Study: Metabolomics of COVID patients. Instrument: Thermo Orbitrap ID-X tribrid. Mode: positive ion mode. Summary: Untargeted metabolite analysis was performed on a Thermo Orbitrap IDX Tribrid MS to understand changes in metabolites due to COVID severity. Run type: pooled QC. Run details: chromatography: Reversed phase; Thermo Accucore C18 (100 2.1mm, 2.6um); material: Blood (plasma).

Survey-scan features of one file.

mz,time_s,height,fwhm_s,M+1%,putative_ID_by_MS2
84.9599,43,1.2e8,2,1,
86.9929,43,4.0e7,2,1,
130.9654,44,1.7e7,2,2,
68.9824,44,1.1e7,3,1,
105.0035,44,9.7e6,2,14,
117.9459,44,4.0e6,3,-,
84.9600,44,1.4e8,2,1,
86.9929,44,4.9e7,2,1,
102.9705,44,1.7e7,4,1,
114.9878,44,9.8e6,3,11,
132.9984,44,6.9e6,5,2,
87.9937,44,6.5e6,3,5,
118.9428,44,4.4e6,3,-,
88.9528,44,3.7e6,4,-,
148.9758,44,3.5e6,5,2,
200.9732,44,3.3e6,3,22,
84.9599,45,1.3e8,2,1,
86.9929,45,4.4e7,3,1,
130.9653,45,1.9e7,3,2,
105.0035,45,1.1e7,3,12,
214.9178,45,9.9e6,3,3,
198.9402,45,7.9e6,3,9,
216.9509,45,6.8e6,3,1,
84.9600,45,8.8e7,2,2,
86.9930,45,3.1e7,2,2,
68.9824,45,1.1e7,3,-,
87.9938,45,4.2e6,2,7,
102.9704,47,5.1e6,3,-,
220.9347,47,3.7e6,3,3,
84.9600,48,2.4e7,2,-,
288.9221,48,5.5e6,4,4,
272.9446,48,2.4e6,4,11,
430.9137,48,4.1e6,3,6,
362.9264,48,3.5e6,4,6,
378.9003,48,2.6e6,3,5,
446.8876,48,2.5e6,3,6,
226.9516,49,3.9e7,5,3,
242.9255,49,1.9e7,4,3,
158.9641,49,8.7e6,5,1,
258.8994,49,3.5e6,4,3,
122.9246,49,2.6e6,6,-,
174.9381,49,2.3e6,4,-,
90.9769,49,1.0e7,4,1,
96.9220,50,7.3e6,2,-,
216.9229,51,1.4e7,7,2,
232.8967,51,1.1e7,3,2,
80.9481,51,5.1e6,3,-,
248.8707,51,3.4e6,8,-,
112.8960,53,9.8e6,3,-,
96.9220,53,8.0e6,6,-,
80.9481,53,5.8e6,6,-,
82.9451,53,2.2e6,8,-,
232.8968,54,1.0e7,5,-,
112.8959,54,9.8e6,4,-,
114.8930,54,2.7e6,7,-,
98.9191,54,2.7e6,7,-,
90.9769,55,8.9e6,9,-,
158.9642,55,3.2e6,5,-,
219.0267,56,2.2e7,6,5,
191.0404,56,4.1e6,6,5,
140.0683,57,1.4e7,3,-,
83.0218,57,1.1e7,3,1,
156.0422,57,7.4e6,3,-,
118.0864,57,6.8e6,2,-,
115.0367,57,6.2e6,4,2,
225.0347,57,4.8e6,4,5,
184.0945,57,4.7e6,3,-,
116.0706,57,3.8e6,3,-,
130.0500,57,2.4e6,2,14,
104.9925,57,2.3e6,4,-,
261.0485,57,2.3e6,4,7,
144.9921,57,2.1e6,5,-,
203.0527,57,1.3e8,5,6,
383.1161,57,4.7e6,3,13,
245.0746,57,4.2e6,4,6,
175.1191,57,4.0e6,4,7,
105.1105,57,3.3e6,4,2,
169.0585,57,2.7e6,4,7,C5H10N2O3 [M+Na]+
104.1072,58,6.1e7,4,0,
162.1126,58,4.3e7,5,6,
147.0765,58,5.6e6,3,6,
129.0660,58,4.9e6,5,4,
148.0605,58,2.1e6,4,-,glutamic acid; C5H9NO4 [M+H]+
76.0760,58,7.5e6,4,-,
136.0483,58,5.6e6,4,3,
151.1442,58,3.9e6,3,-,
119.0897,58,2.6e6,3,6,
118.0864,60,6.4e7,4,6,
114.0664,60,5.3e7,4,4,
132.0769,60,2.2e7,4,3,
193.1548,60,1.3e7,5,8,
116.0708,61,5.5e7,4,5,
70.0654,61,3.7e6,7,8,
118.0864,61,6.4e7,4,6,
114.0665,61,2.4e7,4,-,
98.9844,62,6.0e6,3,-,
104.1072,63,8.7e6,5,-,
118.0864,63,3.8e7,2,-,
130.0864,63,6.9e6,5,-,
116.0708,64,3.6e7,3,-,
217.0821,64,3.8e6,8,8,
138.0551,65,3.3e6,4,5,
146.1176,66,1.4e7,4,7,
205.1184,66,2.3e6,4,-,
144.1020,67,5.0e7,2,-,
118.0864,67,2.1e7,4,0,
72.0810,67,1.5e7,2,-,
315.0801,67,4.6e6,11,11,
116.0708,68,3.9e6,3,-,
144.1020,68,8.5e7,5,0,
145.1053,68,6.4e6,6,3,
287.1968,69,9.5e6,5,12,
118.0864,70,3.4e7,8,5,
72.0810,70,2.0e7,2,5,
72.0810,71,2.0e7,3,5,
98.9844,73,1.2e7,11,-,
72.0810,74,1.3e7,4,-,
130.0864,74,1.1e7,2,-,
249.1082,74,3.9e6,17,10,C9H17N2O6+
95.0163,74,2.6e6,6,-,
79.0214,75,9.1e6,2,-,
79.0215,75,1.5e7,3,-,
79.0215,76,2.3e7,3,-,
205.1184,76,2.3e6,7,8,C8H17N2O4+
79.0215,76,3.0e7,2,3,
130.0864,76,1.7e7,4,5,
98.9844,76,1.3e7,4,-,
186.1125,76,3.1e6,4,9,C9H16NO3+
79.0214,77,3.9e7,2,2,
86.0967,77,4.5e6,4,5,
84.0810,77,3.2e6,6,6,
79.0215,78,4.0e7,2,2,
79.0215,78,4.4e7,2,2,
192.1595,78,1.9e7,4,9,
102.0915,78,4.0e6,3,5,
185.0306,79,2.3e6,8,-,
79.0215,79,4.0e7,5,-,
150.0584,79,2.7e7,6,5,Methionine; C5H11NO2S [M+H]+
133.0319,79,1.3e7,5,4,
104.0530,79,3.5e6,5,3,C4H10NS+
102.0916,80,2.6e6,3,-,
160.1333,80,8.3e6,6,6,C8H18NO2+
98.9844,81,8.7e6,6,-,
280.1393,81,3.8e6,7,11,C11H22NO7+
204.1231,82,1.5e8,3,10,Acetylcarnitine; C9H17NO4 [M+H]+
346.0094,83,5.0e6,23,-,
174.9915,83,2.1e6,19,-,
79.0214,84,1.9e7,5,-,
245.0768,84,5.5e6,5,10,
98.9844,88,5.2e6,2,-,
226.0823,88,2.2e6,4,10,
79.0214,89,1.0e7,4,-,
142.0863,90,2.5e6,5,6,
123.0554,90,8.2e6,5,6,Nicotinamide; C6H6N2O [M+H]+
98.9844,90,4.8e6,2,-,
236.0959,91,5.2e6,22,2,
84.9599,92,3.2e6,6,-,
102.1279,92,3.5e7,2,-,
205.1184,92,4.9e6,5,8,
79.0215,92,4.8e6,3,-,
102.1279,94,5.8e7,3,7,
130.0500,94,2.0e7,4,-,
102.1279,95,6.2e7,4,7,
235.0925,96,6.0e7,23,-,
130.0500,96,2.9e7,9,5,
84.0446,97,5.2e6,10,5,
189.0870,97,2.9e6,20,-,C7H13N2O4+
102.1279,98,5.5e7,3,-,
248.1493,99,2.8e6,5,12,
177.0871,100,8.9e6,24,-,C6H13N2O4+
102.1279,100,3.9e7,2,-,
229.1548,100,2.3e7,6,11,
132.1020,101,3.7e6,2,-,
86.0966,102,6.7e6,2,-,
348.0703,102,6.5e6,6,8,
102.1279,102,3.3e7,5,-,
84.0446,103,3.0e6,4,-,
185.0306,104,4.1e6,3,5,
69.0701,104,3.4e6,2,-,
86.0966,104,8.3e7,3,-,
137.0459,106,7.2e7,2,-,
69.0701,106,4.1e6,4,6,
86.0966,107,9.8e7,2,0,
169.0357,107,6.5e7,6,5,
132.1020,108,1.7e8,6,-,
137.0459,108,1.4e8,6,5,
86.0966,108,1.0e8,2,-,
86.0967,110,1.1e8,2,6,
268.1406,110,4.6e6,6,11,
132.1020,111,2.2e8,6,0,
133.1053,111,1.6e7,7,6,
86.0967,112,1.2e8,6,6,
132.1020,116,1.1e8,4,-,
86.0967,116,4.6e7,4,-,
248.1493,117,3.5e6,5,11,CAR 4:0;O; C11H21NO5 [M+H]+
98.9844,118,2.3e6,3,-,
87.0443,119,4.8e6,6,5,C4H7O2+
247.0490,119,2.8e6,7,8,
346.0094,121,4.4e6,13,10,
102.1279,122,7.7e6,5,-,
